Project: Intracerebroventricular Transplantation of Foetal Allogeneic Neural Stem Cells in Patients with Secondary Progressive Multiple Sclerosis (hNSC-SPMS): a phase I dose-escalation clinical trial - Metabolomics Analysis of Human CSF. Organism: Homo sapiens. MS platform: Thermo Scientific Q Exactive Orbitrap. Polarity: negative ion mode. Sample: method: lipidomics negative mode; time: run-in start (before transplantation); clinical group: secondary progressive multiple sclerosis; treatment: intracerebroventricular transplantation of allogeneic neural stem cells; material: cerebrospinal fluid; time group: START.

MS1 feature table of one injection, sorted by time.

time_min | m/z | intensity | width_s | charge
4.71 | 224.032 | 6.2e4 | 66 | -
4.71 | 329.022 | 4.1e4 | 3 | 1
4.71 | 394.982 | 3.4e4 | 2 | -
4.71 | 361.990 | 3.3e4 | 4 | -
4.71 | 377.986 | 3.2e4 | 4 | -
4.71 | 174.992 | 2.8e4 | 6 | -
4.71 | 360.977 | 2.8e4 | 3 | -
4.71 | 393.963 | 2.7e4 | 6 | -
4.71 | 346.012 | 2.2e4 | 4 | -
4.71 | 456.996 | 1.9e4 | 3 | -
4.71 | 501.027 | 1.8e4 | 2 | -
4.71 | 394.961 | 1.7e4 | 4 | -
4.71 | 247.014 | 1.5e4 | 31 | -
4.71 | 162.965 | 1.5e4 | 34 | -
4.71 | 320.990 | 1.3e4 | 3 | -
4.71 | 434.219 | 1.3e4 | 10 | -
4.71 | 301.981 | 1.2e4 | 2 | -
4.71 | 427.003 | 1.1e4 | 2 | -
4.71 | 378.950 | 1.0e4 | 4 | -
4.71 | 172.993 | 1.0e4 | 3 | -
4.71 | 261.030 | 8.8e3 | 7 | -
4.71 | 364.989 | 8.7e3 | 2 | -
4.71 | 220.996 | 6.2e4 | 5 | -
4.71 | 238.990 | 5.7e4 | 3 | -
4.71 | 379.004 | 4.2e4 | 3 | -
4.71 | 237.992 | 4.1e4 | 4 | -
4.71 | 157.035 | 4.0e4 | 6 | -
4.71 | 441.018 | 3.9e4 | 3 | -
4.71 | 392.966 | 3.4e4 | 5 | -
4.71 | 378.984 | 3.0e4 | 3 | -
4.71 | 194.981 | 2.9e4 | 4 | -
4.71 | 222.977 | 2.8e4 | 3 | -
4.71 | 425.041 | 2.7e4 | 3 | -
4.71 | 476.985 | 1.2e4 | 2 | -
4.71 | 279.076 | 1.2e4 | 2 | -
4.71 | 171.014 | 1.2e4 | 32 | -
4.71 | 212.948 | 1.1e4 | 3 | -
4.71 | 232.998 | 1.1e4 | 3 | -
4.71 | 226.108 | 9.3e3 | 6 | -
4.72 | 269.013 | 3.5e4 | 3 | -
4.72 | 254.949 | 3.1e4 | 3 | -
4.72 | 284.991 | 2.4e4 | 3 | -
4.72 | 351.017 | 1.6e4 | 2 | -
4.72 | 286.001 | 1.6e4 | 30 | -
4.72 | 352.934 | 1.6e4 | 2 | -
4.72 | 258.984 | 1.5e4 | 4 | -
4.72 | 386.984 | 1.1e4 | 2 | -
4.72 | 474.969 | 1.1e4 | 2 | -
4.73 | 305.023 | 6.9e4 | 34 | -
4.73 | 365.032 | 6.4e4 | 3 | -
4.73 | 238.969 | 4.1e4 | 5 | -
4.73 | 238.892 | 3.9e4 | 5 | -
4.73 | 400.999 | 3.7e4 | 2 | -
4.73 | 381.011 | 3.6e4 | 3 | -
4.73 | 325.017 | 3.4e4 | 3 | -
4.73 | 260.954 | 3.4e4 | 3 | -
4.73 | 271.941 | 3.2e4 | 3 | -
4.73 | 303.023 | 3.0e4 | 3 | -
4.73 | 178.950 | 2.9e4 | 2 | -
4.73 | 318.995 | 2.8e4 | 4 | -
4.73 | 174.954 | 2.6e4 | 27 | -
4.73 | 276.932 | 2.4e4 | 2 | -
4.73 | 407.020 | 2.3e4 | 3 | -
4.73 | 194.928 | 2.3e4 | 2 | -
4.73 | 463.013 | 2.2e4 | 2 | -
4.73 | 229.930 | 2.1e4 | 6 | -
4.73 | 161.010 | 2.1e4 | 2 | -
4.73 | 190.986 | 2.0e4 | 4 | -
4.73 | 172.957 | 2.0e4 | 3 | -
4.73 | 260.874 | 2.0e4 | 3 | -
4.73 | 154.947 | 1.7e4 | 2 | -
4.73 | 341.110 | 1.5e4 | 4 | -
4.73 | 220.960 | 1.4e4 | 3 | -
4.73 | 127.000 | 1.4e4 | 3 | -
4.73 | 291.008 | 1.3e4 | 3 | -
4.73 | 196.994 | 1.1e4 | 3 | -
4.73 | 175.962 | 9.8e3 | 3 | -
4.73 | 176.950 | 9.8e3 | 8 | -
4.74 | 141.052 | 5.5e4 | 9 | -
4.74 | 200.945 | 4.7e4 | 2 | -
4.74 | 316.979 | 4.7e4 | 3 | -
4.74 | 398.983 | 3.9e4 | 3 | -
4.74 | 447.035 | 2.9e4 | 3 | -
4.74 | 317.976 | 2.7e4 | 3 | -
4.74 | 318.974 | 2.2e4 | 2 | -
4.74 | 524.112 | 2.2e4 | 33 | 1
4.74 | 243.014 | 1.8e4 | 2 | -
4.74 | 215.005 | 1.6e4 | 3 | -
4.74 | 168.002 | 1.4e4 | 3 | -
4.74 | 174.933 | 8.7e3 | 6 | -
4.74 | 250.145 | 8.2e3 | 7 | -
4.75 | 159.975 | 3.4e4 | 38 | -
4.75 | 200.093 | 7.6e3 | 2 | -
4.75 | 204.124 | 7.4e3 | 2 | -
4.76 | 182.082 | 5.4e4 | 3 | -
4.76 | 286.167 | 2.5e4 | 9 | -
4.76 | 217.119 | 1.0e4 | 2 | -
4.76 | 171.077 | 9.1e3 | 16 | -
4.76 | 241.119 | 8.9e3 | 11 | -
4.76 | 187.108 | 8.3e3 | 2 | -
4.76 | 214.108 | 8.2e3 | 3 | -
4.76 | 199.097 | 7.7e3 | 2 | -
4.76 | 142.050 | 7.3e3 | 9 | -
4.76 | 315.193 | 7.2e3 | 2 | -
4.76 | 202.144 | 7.0e3 | 14 | -
4.76 | 280.167 | 6.9e3 | 4 | -
4.76 | 264.136 | 6.6e3 | 3 | -
4.76 | 525.133 | 9.4e3 | 11 | -
4.76 | 187.087 | 8.4e3 | 5 | -
4.76 | 194.082 | 8.3e3 | 11 | -
4.76 | 243.135 | 8.1e3 | 3 | -
4.76 | 238.145 | 7.8e3 | 15 | -
4.76 | 252.135 | 7.1e3 | 3 | -
4.76 | 184.134 | 6.4e3 | 5 | -
4.76 | 313.178 | 6.3e3 | 2 | -
4.76 | 235.109 | 6.0e3 | 4 | -
4.77 | 282.995 | 9.8e3 | 5 | -
4.77 | 222.936 | 8.8e3 | 8 | -
4.77 | 322.178 | 8.4e3 | 4 | -
4.77 | 263.140 | 6.7e3 | 2 | -
4.77 | 431.087 | 6.6e3 | 6 | -
4.78 | 411.024 | 1.4e4 | 8 | -
4.78 | 431.033 | 1.2e4 | 10 | -
4.78 | 235.120 | 6.9e3 | 6 | -
4.78 | 375.025 | 5.8e3 | 8 | -
4.78 | 247.018 | 1.9e4 | 12 | -
4.78 | 135.047 | 1.7e4 | 9 | -
4.78 | 433.121 | 9.8e3 | 14 | -
4.78 | 427.019 | 7.6e3 | 7 | -
4.78 | 139.075 | 6.0e3 | 4 | -
4.79 | 328.985 | 2.9e4 | 13 | -
4.79 | 222.679 | 1.7e4 | 8 | -
4.79 | 543.120 | 1.0e4 | 9 | -
4.79 | 747.137 | 9.9e3 | 6 | -
4.79 | 438.823 | 8.5e3 | 12 | -
4.79 | 583.102 | 8.0e3 | 8 | -
4.79 | 207.088 | 6.4e3 | 8 | -
4.80 | 581.105 | 2.3e4 | 11 | -
4.80 | 595.101 | 2.1e4 | 11 | 1
4.80 | 243.053 | 9.5e3 | 13 | -
4.80 | 247.054 | 8.7e3 | 9 | -
4.80 | 160.973 | 8.4e3 | 12 | -
4.80 | 352.982 | 7.6e3 | 10 | -
4.80 | 270.979 | 7.2e3 | 7 | -
4.80 | 221.049 | 6.8e3 | 3 | -
4.80 | 223.376 | 3.1e4 | 4 | -
4.80 | 410.988 | 1.8e4 | 8 | -
4.80 | 239.446 | 1.0e4 | 3 | -
4.80 | 299.051 | 9.8e3 | 8 | -
4.80 | 242.061 | 9.0e3 | 7 | -
4.80 | 316.058 | 7.8e3 | 10 | -
4.80 | 368.977 | 6.3e3 | 3 | -
4.80 | 287.010 | 5.8e3 | 5 | -
4.80 | 242.867 | 5.4e3 | 2 | -
4.81 | 222.684 | 2.0e4 | 3 | -
4.81 | 507.086 | 9.7e3 | 12 | -
4.81 | 197.154 | 8.0e3 | 14 | -
4.81 | 377.004 | 7.9e3 | 6 | -
4.81 | 232.062 | 7.9e3 | 13 | -
4.81 | 492.991 | 7.8e3 | 9 | -
4.81 | 655.160 | 7.7e3 | 6 | -
4.81 | 331.959 | 7.3e3 | 10 | -
4.81 | 210.066 | 7.1e3 | 6 | -
4.81 | 574.994 | 6.2e3 | 3 | -
4.81 | 359.048 | 5.6e3 | 2 | -
4.81 | 169.123 | 5.3e3 | 4 | -
4.81 | 159.945 | 4.6e3 | 3 | -
4.82 | 449.044 | 2.2e4 | 8 | 1
4.82 | 611.133 | 1.3e4 | 7 | -
4.82 | 582.105 | 1.2e4 | 9 | -
4.82 | 376.907 | 9.8e3 | 12 | -
4.82 | 597.101 | 8.8e3 | 7 | -
4.82 | 165.019 | 7.0e3 | 9 | -
4.82 | 239.165 | 5.9e3 | 4 | -
4.82 | 389.292 | 2.7e4 | 10 | -
4.82 | 345.016 | 1.7e4 | 10 | -
4.82 | 449.062 | 8.5e3 | 9 | -
4.82 | 141.091 | 6.4e3 | 3 | -
4.82 | 281.107 | 5.8e3 | 3 | -
4.83 | 199.097 | 7.6e3 | 2 | -
4.83 | 145.086 | 6.7e3 | 8 | -
4.83 | 317.055 | 6.4e3 | 3 | -
4.83 | 229.025 | 5.4e3 | 6 | -
4.83 | 159.056 | 5.2e3 | 4 | -
4.84 | 373.063 | 1.1e4 | 17 | -
4.84 | 171.066 | 6.8e3 | 3 | -
4.84 | 256.866 | 6.0e3 | 7 | -
4.84 | 671.100 | 4.7e4 | 8 | 1
4.84 | 300.044 | 1.3e4 | 12 | -
4.84 | 674.129 | 6.9e3 | 5 | -
4.84 | 301.078 | 5.4e3 | 2 | -
4.84 | 167.071 | 5.3e3 | 3 | -
4.85 | 172.142 | 7.5e3 | 3 | -
4.86 | 669.121 | 8.1e3 | 10 | -
4.86 | 390.295 | 7.4e3 | 6 | -
4.86 | 274.863 | 4.9e3 | 3 | -
4.86 | 181.061 | 4.8e3 | 4 | -
4.87 | 150.988 | 9.7e3 | 13 | -
4.87 | 201.859 | 6.4e3 | 7 | -
4.87 | 179.860 | 5.8e3 | 3 | -
4.87 | 136.039 | 5.4e3 | 4 | -
4.88 | 201.149 | 6.0e3 | 4 | -
4.89 | 270.860 | 8.3e3 | 8 | -
4.89 | 163.060 | 6.2e3 | 7 | -
4.90 | 368.977 | 7.2e3 | 4 | -
4.90 | 169.123 | 6.6e3 | 4 | -
4.90 | 227.029 | 5.7e3 | 4 | -
4.91 | 196.901 | 9.7e3 | 11 | -
4.91 | 289.949 | 5.6e3 | 3 | -
4.91 | 473.219 | 8.2e3 | 11 | -
4.92 | 334.897 | 7.2e3 | 7 | -
4.92 | 177.078 | 7.0e3 | 2 | -
4.92 | 250.145 | 6.3e3 | 7 | -
4.92 | 204.124 | 5.9e3 | 4 | -
4.93 | 158.126 | 6.1e3 | 8 | -
4.93 | 205.007 | 5.9e3 | 4 | -
4.94 | 267.197 | 6.7e3 | 3 | -
4.95 | 302.917 | 8.3e3 | 9 | -
4.95 | 184.061 | 6.1e3 | 4 | -
4.95 | 167.071 | 6.1e3 | 3 | -
4.97 | 524.112 | 6.2e3 | 3 | -
4.97 | 315.193 | 5.9e3 | 6 | -
